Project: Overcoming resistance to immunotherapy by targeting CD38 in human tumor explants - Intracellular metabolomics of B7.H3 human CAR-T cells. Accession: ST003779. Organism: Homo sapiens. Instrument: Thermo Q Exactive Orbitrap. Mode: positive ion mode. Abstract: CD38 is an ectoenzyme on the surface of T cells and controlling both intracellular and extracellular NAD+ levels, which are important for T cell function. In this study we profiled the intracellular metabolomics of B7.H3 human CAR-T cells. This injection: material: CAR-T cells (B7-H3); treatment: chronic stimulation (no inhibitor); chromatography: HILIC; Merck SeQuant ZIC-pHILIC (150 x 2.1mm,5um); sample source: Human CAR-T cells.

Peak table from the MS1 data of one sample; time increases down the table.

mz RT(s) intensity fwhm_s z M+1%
183.088 237 5.9e5 8 - -
195.088 237 5.9e5 6 - -
89.071 237 4.8e5 7 - -
103.050 237 4.2e5 14 - -
130.098 237 4.1e5 9 - -
233.114 237 3.7e5 9 - -
115.050 237 3.4e5 16 - -
139.062 237 3.3e5 6 - -
162.103 237 2.8e5 12 - -
244.119 237 2.8e5 8 - -
123.092 237 2.7e5 37 - -
253.140 237 2.5e5 13 - -
214.119 237 2.4e5 16 - -
256.130 237 2.4e5 8 - -
214.109 237 2.3e5 8 - -
228.124 237 2.1e5 34 - -
296.124 238 2.0e6 37 1 18
72.044 238 6.2e5 9 - -
272.124 238 4.0e5 27 - -
88.039 238 3.1e5 13 - -
268.104 238 2.7e5 22 - -
338.108 238 2.6e5 45 - -
265.043 238 2.2e5 20 - -
174.076 239 1.5e6 20 - -
175.083 239 8.3e5 15 - -
197.065 239 6.5e5 14 - -
375.143 239 4.9e5 16 - -
245.133 239 2.3e5 20 - -
332.095 239 2.2e5 22 - -
196.061 240 1.8e6 21 - -
310.113 240 1.7e6 17 - -
127.050 240 1.6e6 17 - -
243.061 240 8.1e5 28 - -
200.092 240 7.1e5 14 - -
394.146 240 4.5e5 15 - -
438.379 240 2.2e5 13 - -
74.060 241 1.3e6 9 - -
365.096 241 5.8e5 15 - -
253.081 241 2.4e5 27 - -
285.059 241 2.2e5 14 - -
